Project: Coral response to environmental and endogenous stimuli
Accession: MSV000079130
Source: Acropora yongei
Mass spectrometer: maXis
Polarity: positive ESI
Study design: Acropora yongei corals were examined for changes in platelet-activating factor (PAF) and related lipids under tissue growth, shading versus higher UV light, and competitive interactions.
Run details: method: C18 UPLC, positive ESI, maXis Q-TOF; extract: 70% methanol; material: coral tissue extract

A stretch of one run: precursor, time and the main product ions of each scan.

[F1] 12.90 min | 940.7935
strong (>30%): 226.9511 158.9650 294.9362 430.9187
medium (5-30%): 498.8967 362.9239 235.1324 265.9708 692.8214 200.9407 396.9052 420.8803 491.8941 626.8988 132.9894 227.1239 464.8355 566.8649

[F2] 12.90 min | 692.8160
strong (>30%): 226.9514 216.9214 404.9167
medium (5-30%): 218.9157 200.9566 691.1533 362.9239 336.9215 205.0493 217.9447 436.9019 546.1706 430.9281 514.3872 201.9858 270.9763 420.8867 175.0441

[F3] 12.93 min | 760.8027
strong (>30%): 226.9533 158.9650 352.9025 362.9293
medium (5-30%): 417.2994 354.8932 430.9111 453.2076 420.9155 421.8856 294.9561 404.9117 614.8624 336.9883 364.9305 502.8983 628.8176 228.9676

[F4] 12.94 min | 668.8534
strong (>30%): 226.9511 362.9247 430.9159
medium (5-30%): 498.8965 634.8824 158.9642 435.1667 592.8354 129.9890 294.9476 625.8705 200.9541 464.9063 598.9080 435.8063 407.2531 465.2411 499.9068

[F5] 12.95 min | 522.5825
strong (>30%): 226.9508 343.2418 249.9187 490.3086 191.9243 158.9648 203.0687 519.2487 247.1296 336.9146 289.8984 303.2504 252.8754 270.3096 385.1742 457.3335 336.9402 200.9505

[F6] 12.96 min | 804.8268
strong (>30%): 226.9502 362.9288 430.9052
medium (5-30%): 566.8884 294.9453 227.9564 498.9144 472.9046 598.8401 446.8898 772.8594 540.8743 499.8893 702.8711 563.3143 169.0229 431.9114 447.9001

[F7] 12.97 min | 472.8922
strong (>30%): 200.9518
medium (5-30%): 413.2672 227.9504 378.8958 226.9525 129.9845 255.1559 370.2258 470.2639 337.2470 132.9854 135.0058 336.9235 202.9949 360.3327 270.9754 310.9227 183.0628

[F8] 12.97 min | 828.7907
strong (>30%): 226.9495 420.8794 158.9635 362.9208 430.9129
medium (5-30%): 692.8627 266.9888 200.9641 243.9393 490.8683 540.9205 352.9176 583.8902 634.8777 473.8918 741.5416 422.8888 488.8616

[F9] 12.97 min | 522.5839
strong (>30%): 226.9490 478.9221 519.3528 298.9199 387.2509 215.0641 448.2371 233.0416 235.1687 414.2793 158.9638 411.1702 335.1342 165.0848 173.0808 360.2232 377.9318 519.5116

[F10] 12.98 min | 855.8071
strong (>30%): 226.9530 362.9266 447.8970 582.8909
medium (5-30%): 430.9188 566.9061 517.9252 446.8998 853.7095 634.8572 294.9417 343.2565 443.9203 174.9368 312.9227 514.9063 311.9202 531.9048

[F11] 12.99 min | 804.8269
strong (>30%): 226.9522 430.9203 498.8954 362.9213 529.8835
medium (5-30%): 431.9085 634.8619 537.9241 464.9608 566.8939 158.9684 268.9494 702.8624 294.9377 406.2406 420.8870 671.4446 352.9430

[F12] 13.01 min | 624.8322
strong (>30%): 226.9506
medium (5-30%): 200.9493 158.9648 216.9222 354.8893 218.9166 336.9254 217.9254 406.9461 311.1496 191.0670 228.9512 294.9509 362.9307 350.2183 504.8851 243.1587 291.1964

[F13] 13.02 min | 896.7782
strong (>30%): 226.9508 430.9103 352.8990
medium (5-30%): 420.8805 362.9185 294.9358 488.8621 556.8469 200.9475 472.9040 354.9034 582.8640 158.9620 448.8506 353.0994 419.1324 522.5903 498.9027

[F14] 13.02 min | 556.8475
strong (>30%): 226.9504 158.9644 216.9281
medium (5-30%): 299.9070 218.9216 217.9359 554.8746 199.0606 355.1442 284.9038 336.9131 323.1498 217.0818 227.9525 232.9282 200.9549 265.9709 268.9359

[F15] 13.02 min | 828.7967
strong (>30%): 226.9516 420.8893 354.8855
medium (5-30%): 430.9164 352.9005 216.9154 362.9254 158.9608 556.8532 422.8770 618.7782 347.9018 301.2250 353.9451 421.9031 488.8842 218.9213 440.8335

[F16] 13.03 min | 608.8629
strong (>30%): 200.9516
medium (5-30%): 226.9508 336.9308 268.9369 270.9760 135.0006 277.1846 446.8896 272.2565 337.9294 158.9627 230.0555 310.2141 216.9155 381.1808 465.1506 200.9894 607.3435

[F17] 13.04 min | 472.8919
strong (>30%): 200.9544 158.9622 424.1768 203.0543 310.9156 174.9104 197.0783 404.1982 183.0654 329.1676 269.0381 470.2508 201.9470 226.9469 175.9569 418.2217 174.9526 160.0429

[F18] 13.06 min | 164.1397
strong (>30%): 135.1037 134.0956 149.1182 148.1117 136.1086
medium (5-30%): 120.0806 147.1027 148.9936 105.0571 146.0927 115.0572 151.1341 104.0437 107.0719 118.0613 94.0638
weak (<5%): 133.0930 146.0711

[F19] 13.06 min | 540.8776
strong (>30%): 200.9530
medium (5-30%): 226.9523 134.9994 230.9332 174.9524 158.9615 242.9359 266.9851 336.9204 201.9581 197.9815 202.9889 251.1405 140.9548 244.9907 272.9067 228.9578 237.1086

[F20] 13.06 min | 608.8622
strong (>30%): 200.9529 226.9522
medium (5-30%): 336.9273 135.0009 158.9610 268.9365 249.1700 243.9429 378.9150 271.0130 227.9531 362.9230 297.9465 333.9434 53.0392 294.9418 605.7939 330.8954

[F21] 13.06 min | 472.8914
strong (>30%): 200.9524 226.9512 129.9933
medium (5-30%): 135.0026 174.9629 471.3298 172.1183 201.9496 470.3279 244.8318 160.9655 261.1446 359.0715 240.9177 270.9803 285.2103 379.9108

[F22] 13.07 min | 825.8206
strong (>30%): 226.9509 430.9090 566.8892
medium (5-30%): 556.8655 634.8918 692.8433 158.9612 624.8503 294.9359 608.8568 122.9483 621.8380 200.9525 419.2720 812.8439 226.9866 404.9167 432.9187

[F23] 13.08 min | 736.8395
strong (>30%): 226.9505 430.9126
medium (5-30%): 362.9240 702.8541 498.9060 158.9659 566.8970 294.9380 336.9284 634.8738 462.8580 583.9131 176.9427 490.8717 472.9513 485.3667 394.8895 531.8624

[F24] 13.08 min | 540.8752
strong (>30%): 200.9519
medium (5-30%): 226.9510 243.9388 158.9642 135.0038 107.9675 129.9873 209.1193 245.2274 504.3184 159.9646 310.9283 475.3304 230.9287 425.1687 525.8303 515.0114 201.9523

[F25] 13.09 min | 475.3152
strong (>30%): 200.9557 171.0052 323.1898 473.3292 473.7653
medium (5-30%): 135.0009 242.9327 207.0266 234.0752 407.2923 226.9505 343.0788 275.0148 269.1584 417.1920 472.3715 408.2890 202.9945

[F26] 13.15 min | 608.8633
strong (>30%): 200.9514
medium (5-30%): 226.9523 336.9265 201.9606 158.9621 249.1537 308.8923
weak (<5%): 310.9227 378.9132 226.9848 366.9069 383.9158 457.2293 199.1841 308.0959 446.8902 202.9572 472.9156

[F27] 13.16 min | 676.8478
strong (>30%): 336.9272 404.9143 472.9005 226.9509 540.8862 200.9516
medium (5-30%): 430.9181 431.9070 582.8664 446.8909 474.9172 514.8896 362.9254 266.9747 181.0749 374.8876 268.9416 405.9205

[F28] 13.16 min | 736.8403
strong (>30%): 226.9487 362.9240 498.8927 430.9136
medium (5-30%): 566.8893 381.3014 242.9291 634.8766 702.8608 294.9362 364.9511 532.9358 535.2631 90.9758 295.9497 477.1621 424.8987 466.8802

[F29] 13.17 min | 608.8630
strong (>30%): 200.9521
medium (5-30%): 226.9514 336.9270 201.9571 268.9415 310.9351 337.9289 158.9633
weak (<5%): 304.8998 382.2925 309.0932 294.9357 371.1679 242.9408 288.9248 407.3649 269.1064 277.1446

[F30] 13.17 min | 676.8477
strong (>30%): 200.9522 336.9262 226.9504
medium (5-30%): 158.9637 404.9131 362.9237 268.9336 337.9304 367.1720 90.9752 582.8848 379.9419 378.9230 382.9231 472.8986 174.9382 380.3688 362.1327

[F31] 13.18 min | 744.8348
strong (>30%): 336.9275 200.9517 226.9536 404.9144
medium (5-30%): 362.9231 337.9298 431.9173 430.9165 158.9646 648.8485 540.8888 200.9864 270.9742 194.1111 310.9118 544.8706 486.8545 403.2021

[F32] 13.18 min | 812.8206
strong (>30%): 336.9251 226.9504 404.9167 158.9602 472.9062 430.9160
medium (5-30%): 362.9271 200.9490 227.9531 488.3355 498.8887 482.1716 422.8863 446.9186 784.8162 357.1320 542.9166 474.9229

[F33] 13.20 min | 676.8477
strong (>30%): 200.9519 336.9276 226.9507
medium (5-30%): 201.9531 268.9391 404.9148 378.9118 158.9628 242.9211 309.1360 294.9409 611.8356 324.8926 251.1254 290.9433 288.9266 306.8969 362.9245

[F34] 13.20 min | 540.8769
strong (>30%): 200.9530
medium (5-30%): 226.9534 158.9639 475.7659 268.8427 220.9415 216.9305 396.8570 334.9016 269.1006 374.8897 135.0082 379.7025 268.9489 292.8950 295.9445 292.9012 266.8786

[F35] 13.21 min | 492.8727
strong (>30%): 220.9353 288.9255
medium (5-30%): 200.9520 226.9550 158.9612 490.2738 285.9140 334.9016 236.9132 194.9388 264.8667 206.8726 239.9494 336.8858 169.0878 216.9351 222.9399 217.8578

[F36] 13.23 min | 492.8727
strong (>30%): 220.9365 288.9258 158.9637
medium (5-30%): 242.9178 235.1305 276.9297 284.9387 491.3007 336.8818 352.8969 194.9330 400.8963 202.0547 295.8929 318.8084 336.8562 357.1364 152.9553

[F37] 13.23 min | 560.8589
strong (>30%): 288.9226 220.9360
medium (5-30%): 226.9500 418.8832 350.8943 394.8663 324.8995 90.9725 354.8892 372.8614 330.9287 393.8782 201.0996 274.9759 414.8914 351.8867 236.9252 290.9257

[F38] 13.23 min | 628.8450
strong (>30%): 288.9235 226.9526
medium (5-30%): 356.9196 220.9400 330.8852 445.8598 357.9078 563.7397 571.3588 317.0519 399.9008 580.7975 158.9572 600.8530 350.8868 560.9081 220.9736 341.1985

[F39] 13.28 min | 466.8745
strong (>30%): 262.9213 330.9109
medium (5-30%): 299.1103 194.9336 307.1140 391.8322 108.9464 123.0395 428.1061 256.9052 334.8951 394.8715 424.8633 464.2215 158.9604 254.9408 282.9074 465.2598

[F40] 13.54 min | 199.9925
strong (>30%): 158.9706 140.9572 176.9813 156.9560 122.9484 101.9487 150.9572 174.9730 138.9510 133.9694 141.9572
medium (5-30%): 138.9748 153.9709 96.9376 120.9532 115.9587 121.9574 113.9651

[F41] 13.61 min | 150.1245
strong (>30%): 135.1040 134.0965
medium (5-30%): 150.1274 120.0805 136.1075
